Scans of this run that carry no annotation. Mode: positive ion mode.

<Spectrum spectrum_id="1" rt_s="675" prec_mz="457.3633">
<mz_array>75.0739 120.9678 133.1049 162.9380 219.1691 250.9468 265.8866 320.8531 345.2119 367.3343 414.2799 414.3654 441.0507 454.3414 454.3748 454.4874 455.3313 455.5205 457.3584</mz_array>
<intensity_array>81 77 117 94 92 104 88 77 79 73 85 56 79 79 75 54 119 79 1000</intensity_array>
</Spectrum>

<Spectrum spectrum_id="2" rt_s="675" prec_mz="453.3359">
<mz_array>151.1477 187.0364 200.9937 228.2601 257.2985 259.0285 320.8685 323.0213 352.8474 369.1179 371.3467 372.2485 408.4510 413.3406 414.3753 422.7407 427.1018 451.3466 453.3333</mz_array>
<intensity_array>153 695 210 160 137 137 107 137 156 198 168 160 145 149 195 164 134 118 1000</intensity_array>
</Spectrum>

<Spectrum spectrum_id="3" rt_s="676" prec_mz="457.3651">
<mz_array>160.0954 182.0779 187.0300 188.0396 219.1019 239.8517 262.9003 277.1421 320.8705 329.3196 346.2730 347.1736 363.2308 390.2540 413.2648 413.2931 415.3046 435.2900 454.2700 454.3269 454.5289 455.2758 455.3320 457.3654</mz_array>
<intensity_array>53 127 59 64 71 80 61 59 43 71 64 52 70 121 53 55 47 55 58 149 40 58 81 1000</intensity_array>
</Spectrum>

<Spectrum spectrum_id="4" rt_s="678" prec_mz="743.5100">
<mz_array>191.0606 193.0853 199.0799 213.1040 217.1031 223.1446 263.1248 293.1787 307.1290 335.2148 353.1921 375.2158 389.2546 445.2413 484.1381 487.3358 487.3929 494.5571 515.2510 535.9658 572.4321 631.4037 657.4632 658.4728 739.5103 740.6779 741.5183 743.5045</mz_array>
<intensity_array>68 91 68 62 67 68 75 68 68 62 67 76 67 71 68 71 73 109 75 70 63 68 177 131 162 91 114 1000</intensity_array>
</Spectrum>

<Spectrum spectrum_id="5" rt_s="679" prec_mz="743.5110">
<mz_array>190.0826 228.0982 252.8837 270.1884 307.2198 321.1623 398.3068 409.2447 431.2755 433.2576 444.8593 445.3422 473.2952 494.5615 530.3638 571.4263 605.8684 629.2022 631.3743 657.4605 698.5677 701.4955 723.7942 724.6351 726.4974 739.5789 740.0068 743.5062</mz_array>
<intensity_array>12 14 13 13 12 26 14 12 13 13 12 13 13 19 13 19 13 13 30 15 14 15 13 12 12 13 13 1000</intensity_array>
</Spectrum>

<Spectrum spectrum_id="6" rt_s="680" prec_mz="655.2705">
<mz_array>155.0711 205.1292 226.9574 243.1798 252.8743 302.2448 324.2280 350.1875 362.9349 369.2308 439.5107 494.2009 519.2393 527.2471 567.2231 569.2070 595.2484 596.2467 597.2387 607.4567 620.9073 626.4793 651.4866 652.1329 652.5233 653.4384 653.4988 655.2717</mz_array>
<intensity_array>96 101 182 96 101 140 151 125 101 160 98 101 101 116 133 136 510 149 112 107 105 107 98 98 193 208 166 1000</intensity_array>
</Spectrum>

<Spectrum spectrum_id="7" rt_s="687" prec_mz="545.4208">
<mz_array>149.1334 179.0702 194.1263 199.9736 217.0852 239.9931 253.1271 259.1248 263.1451 305.1680 306.8915 308.1479 317.2491 356.2993 403.3068 419.2739 424.3179 435.1647 469.3668 474.3083 477.1821 489.3452 502.4328 542.4144 543.3825 543.4183 543.4763 545.4188</mz_array>
<intensity_array>49 46 60 54 50 61 47 47 47 46 52 71 46 50 65 50 59 50 54 65 45 50 50 56 160 60 46 1000</intensity_array>
</Spectrum>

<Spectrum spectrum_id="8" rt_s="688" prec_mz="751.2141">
<mz_array>146.1148 158.9632 226.9527 430.9124 447.9413 494.5694 495.5674 498.9104 501.2208 559.2773 576.2686 598.1522 603.2596 633.3020 649.2981 681.4934 709.3824 710.3864 711.3834 712.3828 713.3785 747.5733 747.8499 748.5185 748.5588 749.5087 749.5761 751.2076</mz_array>
<intensity_array>318 155 234 178 104 258 151 125 105 127 118 107 109 140 138 105 707 313 458 218 102 184 118 113 118 227 318 1000</intensity_array>
</Spectrum>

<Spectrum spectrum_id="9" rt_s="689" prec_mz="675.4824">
<mz_array>135.0085 203.0987 219.1340 226.9469 237.1129 249.1469 295.2001 306.9021 316.2539 327.2924 345.2435 363.2132 363.2569 398.3699 408.2101 419.2048 537.3671 537.9393 538.4380 573.4178 633.5124 661.6354 672.4715 672.6107 673.0185 673.5021 673.5495 675.4813</mz_array>
<intensity_array>25 23 29 33 23 28 27 25 23 29 29 41 26 28 25 26 33 33 27 26 23 25 33 24 26 103 50 1000</intensity_array>
</Spectrum>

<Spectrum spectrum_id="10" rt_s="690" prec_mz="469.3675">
<mz_array>116.0563 172.1147 226.9602 240.2616 269.3088 271.0099 277.0788 286.0354 342.2291 373.2135 423.2079 430.2837 431.3247 441.3351 454.2567 466.5323 467.2782 467.3636 467.5372 469.3661</mz_array>
<intensity_array>59 33 42 35 32 29 31 34 30 37 30 32 36 32 37 207 31 30 246 1000</intensity_array>
</Spectrum>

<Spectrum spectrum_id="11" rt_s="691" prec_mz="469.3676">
<mz_array>83.0600 109.0986 116.0582 172.1117 174.2238 224.0158 242.2797 263.0541 268.2932 301.1733 334.8129 335.1480 361.2483 396.1791 403.7417 416.9695 422.4537 423.1494 425.4170 460.7090 465.2269 466.5340 467.2596 467.3060 467.3622 467.5357 467.7970 469.3642</mz_array>
<intensity_array>9 8 9 10 8 9 7 8 8 12 10 7 11 11 8 8 11 8 8 10 11 108 15 10 29 98 10 1000</intensity_array>
</Spectrum>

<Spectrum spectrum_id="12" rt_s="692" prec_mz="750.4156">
<mz_array>123.0915 205.0885 212.9232 226.9539 277.1841 336.1873 414.2834 440.2605 447.8979 469.3098 469.3682 494.5598 495.5688 586.2505 605.9152 631.4085 709.3782 710.3857 711.3771 712.3824 713.3560 713.3912 746.4444 746.8339 747.8440 748.5149 748.5695 748.8630</mz_array>
<intensity_array>95 88 93 78 78 81 80 95 68 108 74 230 135 69 68 68 1000 568 521 260 102 103 69 103 74 71 100 68</intensity_array>
</Spectrum>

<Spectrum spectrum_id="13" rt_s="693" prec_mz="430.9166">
<mz_array>90.9744 137.0973 151.1473 158.9633 159.9687 160.1147 163.1118 164.1109 165.0903 166.0972 173.1351 177.0854 177.1288 191.1086 201.1315 226.9510 227.9537 261.1883 289.2196 294.9348 312.3186 362.9200 400.2043 428.2944 428.3253 428.3892 429.3198 429.3718</mz_array>
<intensity_array>41 64 38 139 35 32 38 47 260 68 38 48 39 54 34 1000 45 33 58 68 35 51 40 31 36 40 45 724</intensity_array>
</Spectrum>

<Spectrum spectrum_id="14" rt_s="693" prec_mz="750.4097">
<mz_array>146.1175 176.1572 226.9509 237.1120 267.0946 303.1488 305.1358 352.2299 369.2508 369.3885 373.3159 434.4702 479.3351 494.5880 495.5762 503.3685 648.4705 682.5760 686.5754 693.3460 709.3773 710.3799 711.3821 711.4641 712.3874 746.8311 747.8307 750.4106</mz_array>
<intensity_array>56 52 76 50 51 62 47 51 49 45 54 53 53 61 82 61 51 56 47 54 1000 540 486 46 119 59 69 59</intensity_array>
</Spectrum>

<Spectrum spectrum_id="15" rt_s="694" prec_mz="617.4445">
<mz_array>137.0321 163.1130 226.9476 237.1458 262.1122 263.1507 301.1922 321.2416 339.1980 352.8390 361.3917 387.8484 393.2645 412.9149 430.3605 497.2030 507.3506 516.5325 519.3638 520.3551 547.4650 577.4166 604.4996 613.0590 615.3967 615.4661 615.5392 617.4358</mz_array>
<intensity_array>253 313 518 283 325 253 380 247 301 247 259 265 271 295 247 271 301 289 1000 476 295 247 289 307 277 759 319 735</intensity_array>
</Spectrum>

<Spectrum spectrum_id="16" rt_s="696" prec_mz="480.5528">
<mz_array>139.0740 158.9683 175.9517 179.1047 207.1032 208.1069 212.1141 226.9480 242.2584 251.1634 254.2824 256.2621 257.2730 299.1757 360.3303 368.9803 385.2316 394.4189 441.3268 461.4021 476.4865 477.3819 477.4193 478.3508 478.4012 478.4917 478.5241 480.5486</mz_array>
<intensity_array>25 37 25 24 34 29 27 51 35 24 28 24 25 26 29 27 27 27 25 25 29 37 42 36 30 33 30 1000</intensity_array>
</Spectrum>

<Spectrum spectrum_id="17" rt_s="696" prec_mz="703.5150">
<mz_array>158.9625 226.9510 362.9246 373.2324 416.4218 429.2847 430.8573 430.9131 431.9178 447.2903 503.0842 566.8933 617.4402 618.4451 640.5143 641.2000 643.2170 656.5814 676.4092 684.4956 685.4965 688.5291 699.4749 700.4846 701.2210 701.4981 701.5463 703.5081</mz_array>
<intensity_array>320 1000 396 124 133 117 124 448 167 128 119 130 117 114 137 117 117 114 119 121 121 112 121 156 197 188 140 641</intensity_array>
</Spectrum>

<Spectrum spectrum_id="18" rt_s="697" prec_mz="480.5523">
<mz_array>119.0885 175.9586 226.9544 243.9444 251.2848 254.2847 256.2616 256.3040 258.2865 336.3491 364.8371 392.2093 410.2358 422.1649 440.1243 440.2203 476.8558 477.3906 478.3915 478.5362 478.5708 480.5504</mz_array>
<intensity_array>48 65 44 51 56 45 56 54 53 44 62 45 43 66 47 47 36 38 47 47 44 1000</intensity_array>
</Spectrum>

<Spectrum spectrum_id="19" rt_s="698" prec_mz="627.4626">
<mz_array>103.0526 146.1182 182.0605 200.1175 206.1167 226.9514 298.1719 311.2907 351.2126 358.3766 362.9274 367.8732 369.2409 491.3469 494.9402 500.3835 511.0087 530.5253 536.6066 541.4863 581.4005 609.4762 624.5054 624.6395 625.4562 625.5967 625.6429 627.4580</mz_array>
<intensity_array>58 67 66 81 71 64 55 92 60 71 58 59 100 57 55 60 71 67 58 64 63 67 80 151 127 76 118 1000</intensity_array>
</Spectrum>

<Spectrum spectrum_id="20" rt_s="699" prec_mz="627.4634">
<mz_array>94.0647 158.9650 184.0750 185.1242 216.9230 226.9512 255.1044 268.2945 283.3394 311.2896 312.1656 317.1703 350.2140 493.3612 541.4253 545.4232 545.4725 570.3586 575.7090 607.5310 624.4481 624.4846 624.6259 624.6643 625.3950 625.4710 625.6700 627.4600</mz_array>
<intensity_array>39 32 32 38 31 45 38 32 34 60 32 57 40 32 38 38 33 38 45 41 66 42 53 57 49 35 38 1000</intensity_array>
</Spectrum>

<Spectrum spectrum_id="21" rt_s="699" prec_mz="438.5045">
<mz_array>90.9768 193.0855 214.2529 242.2834 371.2674 398.4542 400.3555 435.4084 436.3836 438.5015</mz_array>
<intensity_array>40 35 36 37 36 35 37 34 32 1000</intensity_array>
</Spectrum>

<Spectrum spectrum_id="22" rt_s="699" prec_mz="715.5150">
<mz_array>210.1972 211.0564 226.9476 256.9611 262.1394 263.1264 279.1505 362.9341 372.2882 386.2413 387.2355 391.2525 398.0411 430.9139 447.9049 489.4433 514.1274 531.3734 536.3675 545.4772 559.4056 625.3945 628.4593 647.4875 681.5040 713.4995 713.6424 715.5102</mz_array>
<intensity_array>52 46 76 46 49 47 51 66 51 48 46 49 49 64 55 56 49 51 52 51 52 47 70 75 49 199 48 1000</intensity_array>
</Spectrum>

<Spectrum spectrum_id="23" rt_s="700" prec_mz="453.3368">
<mz_array>187.0368 187.0762 188.0409 453.3356</mz_array>
<intensity_array>357 11 40 1000</intensity_array>
</Spectrum>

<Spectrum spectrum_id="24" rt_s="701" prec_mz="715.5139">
<mz_array>158.0971 158.9642 198.8134 246.1749 371.2173 385.1584 403.2459 404.2529 432.3697 459.2623 460.2729 515.8931 518.3987 575.2886 582.4810 639.1794 647.4833 648.4891 653.2468 669.4647 697.3746 699.5186 711.6589 713.2297 713.4160 713.4941 713.6856 715.5161</mz_array>
<intensity_array>90 99 99 94 92 120 312 138 115 141 96 182 92 90 92 120 99 124 103 92 94 94 151 94 128 413 96 1000</intensity_array>
</Spectrum>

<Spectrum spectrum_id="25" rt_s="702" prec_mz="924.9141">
<mz_array>494.5662 495.5679 496.5709 922.0134 924.9067</mz_array>
<intensity_array>1000 374 102 56 60</intensity_array>
</Spectrum>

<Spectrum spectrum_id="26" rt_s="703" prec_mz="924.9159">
<mz_array>494.5653 495.5684 496.5686 922.0122 924.9062</mz_array>
<intensity_array>1000 431 107 81 55</intensity_array>
</Spectrum>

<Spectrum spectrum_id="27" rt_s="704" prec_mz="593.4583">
<mz_array>123.1137 155.1253 161.1114 184.8893 197.0823 226.9516 267.1733 268.2943 282.3082 284.1397 312.3334 313.2063 317.1071 323.1930 354.2507 368.2657 456.8435 492.5530 494.5680 501.2153 524.6077 524.9998 553.4952 566.4515 578.5974 590.3907 591.3646 591.4441</mz_array>
<intensity_array>355 327 365 355 346 299 411 458 411 495 365 365 327 337 458 355 299 290 804 346 392 327 346 355 430 1000 542 729</intensity_array>
</Spectrum>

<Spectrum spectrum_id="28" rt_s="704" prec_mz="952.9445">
<mz_array>227.9625 249.1057 309.1233 343.1349 361.2072 361.2412 411.3292 412.1721 504.2319 508.2847 522.5948 523.6019 524.6030 529.2128 547.2944 553.2471 562.2954 603.4396 627.3151 656.2395 688.5236 723.4232 728.8185 751.2546 948.8223 949.6440 950.6317 950.8239</mz_array>
<intensity_array>116 102 100 78 92 82 92 84 82 86 1000 400 132 76 78 106 102 114 102 76 76 82 78 120 82 86 100 76</intensity_array>
</Spectrum>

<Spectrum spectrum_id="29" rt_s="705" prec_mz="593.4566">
<mz_array>105.0705 226.9480 253.0954 269.1224 269.1551 283.2614 320.8666 326.9503 327.1734 340.3513 345.1622 367.2430 411.3282 426.1072 457.3625 475.3708 492.5424 494.5589 497.2932 508.3971 523.2823 549.9846 551.3671 590.4033 590.5747 591.3801 591.4898 593.4518</mz_array>
<intensity_array>59 58 51 47 54 45 42 56 47 45 49 46 49 47 65 46 50 86 64 47 45 55 49 55 49 40 76 1000</intensity_array>
</Spectrum>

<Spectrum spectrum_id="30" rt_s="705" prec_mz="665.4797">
<mz_array>146.1203 191.1083 204.1097 215.0694 226.9470 269.1094 280.1982 311.2917 313.1114 324.0167 326.2053 339.2053 341.1752 362.9218 399.1805 510.5580 595.2434 596.2404 617.4495 619.4194 647.4793 662.4634 662.5560 663.4483 663.4617 663.4803 663.5085 665.4750</mz_array>
<intensity_array>92 90 208 88 173 98 86 118 86 102 88 187 124 196 122 94 102 98 98 92 122 175 104 204 169 118 120 1000</intensity_array>
</Spectrum>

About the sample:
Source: Cyanobacteria
Instrument: maXis
Preparation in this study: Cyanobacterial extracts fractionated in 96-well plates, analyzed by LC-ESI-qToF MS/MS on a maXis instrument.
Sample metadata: method: LC-ESI-qToF MS/MS, maXis
Data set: Cyanobacteria
Repository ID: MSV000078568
